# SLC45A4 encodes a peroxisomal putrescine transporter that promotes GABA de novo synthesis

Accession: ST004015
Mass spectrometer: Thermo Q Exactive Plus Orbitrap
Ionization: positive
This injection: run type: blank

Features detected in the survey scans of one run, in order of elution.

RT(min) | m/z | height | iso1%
0.04 | 322.005 | 2.9e4 | -
0.05 | 202.056 | 2.4e4 | -
0.05 | 393.297 | 3.2e4 | -
0.06 | 172.097 | 2.8e4 | -
0.06 | 156.149 | 2.8e4 | -
0.06 | 324.237 | 2.6e4 | -
0.06 | 312.362 | 2.6e4 | -
0.07 | 241.184 | 2.8e4 | -
0.07 | 338.253 | 2.5e4 | -
0.08 | 285.188 | 3.1e4 | -
0.08 | 274.909 | 2.6e4 | -
0.08 | 205.993 | 3.2e4 | -
0.08 | 114.103 | 3.0e4 | -
0.08 | 208.154 | 3.0e4 | -
0.08 | 301.983 | 2.7e4 | -
0.08 | 165.091 | 2.5e4 | -
0.08 | 126.022 | 2.4e4 | -
0.08 | 248.965 | 2.3e4 | -
0.09 | 188.128 | 2.7e4 | -
0.09 | 195.031 | 2.9e4 | -
0.09 | 135.080 | 2.7e4 | -
0.09 | 204.945 | 2.6e4 | -
0.10 | 172.133 | 2.6e4 | -
0.10 | 289.292 | 2.5e4 | -
0.11 | 181.169 | 2.6e4 | -
0.11 | 316.226 | 3.1e4 | -
0.11 | 182.165 | 2.8e4 | -
0.12 | 408.285 | 3.3e4 | -
0.12 | 205.998 | 3.0e4 | -
0.12 | 84.064 | 2.8e4 | -
0.12 | 239.204 | 2.6e4 | -
0.12 | 560.191 | 2.5e4 | -
0.12 | 140.107 | 2.5e4 | -
0.13 | 387.951 | 3.0e4 | -
0.13 | 90.526 | 2.7e4 | -
0.13 | 180.159 | 2.7e4 | -
0.13 | 464.373 | 3.3e4 | -
0.13 | 224.175 | 2.2e4 | -
0.13 | 168.157 | 2.2e4 | -
0.14 | 280.211 | 3.2e4 | -
0.14 | 197.157 | 3.1e4 | -
0.14 | 172.169 | 3.1e4 | -
0.14 | 182.009 | 3.0e4 | -
0.14 | 142.097 | 2.6e4 | -
0.15 | 112.076 | 2.9e4 | -
0.15 | 463.937 | 2.8e4 | -
0.15 | 372.065 | 2.5e4 | -
0.15 | 84.081 | 2.5e4 | -
0.15 | 253.923 | 3.0e4 | -
0.15 | 578.958 | 2.6e4 | -
0.15 | 316.320 | 2.6e4 | -
0.15 | 182.982 | 2.5e4 | -
0.15 | 137.107 | 2.4e4 | -
0.15 | 249.206 | 2.3e4 | -
0.16 | 393.297 | 3.3e4 | -
0.16 | 119.082 | 3.2e4 | -
0.16 | 229.235 | 2.4e4 | -
0.16 | 229.068 | 2.3e4 | -
0.16 | 98.097 | 3.0e4 | -
0.17 | 324.237 | 3.0e4 | -
0.17 | 371.919 | 2.8e4 | -
0.17 | 132.065 | 2.8e4 | -
0.18 | 111.039 | 2.6e4 | -
0.18 | 126.103 | 3.8e4 | -
0.18 | 381.934 | 3.2e4 | -
0.18 | 167.055 | 2.8e4 | -
0.18 | 296.206 | 2.7e4 | -
0.18 | 158.117 | 2.6e4 | -
0.18 | 101.116 | 2.6e4 | -
0.18 | 354.284 | 2.4e4 | -
0.18 | 144.175 | 2.4e4 | -
0.18 | 184.889 | 2.2e4 | -
0.19 | 213.970 | 3.0e4 | -
0.19 | 185.080 | 2.6e4 | -
0.19 | 182.009 | 2.6e4 | -
0.20 | 103.087 | 4.9e4 | -
0.20 | 289.916 | 3.3e4 | -
0.20 | 156.149 | 3.2e4 | -
0.20 | 331.002 | 2.6e4 | -
0.20 | 382.256 | 2.4e4 | -
0.21 | 181.133 | 3.4e4 | -
0.21 | 420.278 | 3.3e4 | -
0.21 | 243.083 | 2.7e4 | -
0.22 | 82.053 | 2.5e4 | -
0.22 | 183.149 | 2.9e4 | -
0.22 | 330.008 | 2.8e4 | -
0.22 | 322.005 | 2.4e4 | -
0.23 | 136.940 | 2.8e4 | -
0.23 | 84.064 | 2.6e4 | -
0.24 | 155.118 | 3.9e4 | -
0.24 | 229.235 | 2.5e4 | -
0.25 | 248.965 | 2.6e4 | -
0.25 | 80.989 | 2.3e4 | -
0.26 | 172.169 | 3.1e4 | -
0.26 | 120.056 | 2.9e4 | -
0.26 | 172.112 | 2.8e4 | -
0.26 | 274.273 | 2.5e4 | -
0.26 | 209.153 | 3.1e4 | -
0.26 | 142.122 | 2.7e4 | -
0.26 | 179.128 | 2.5e4 | -
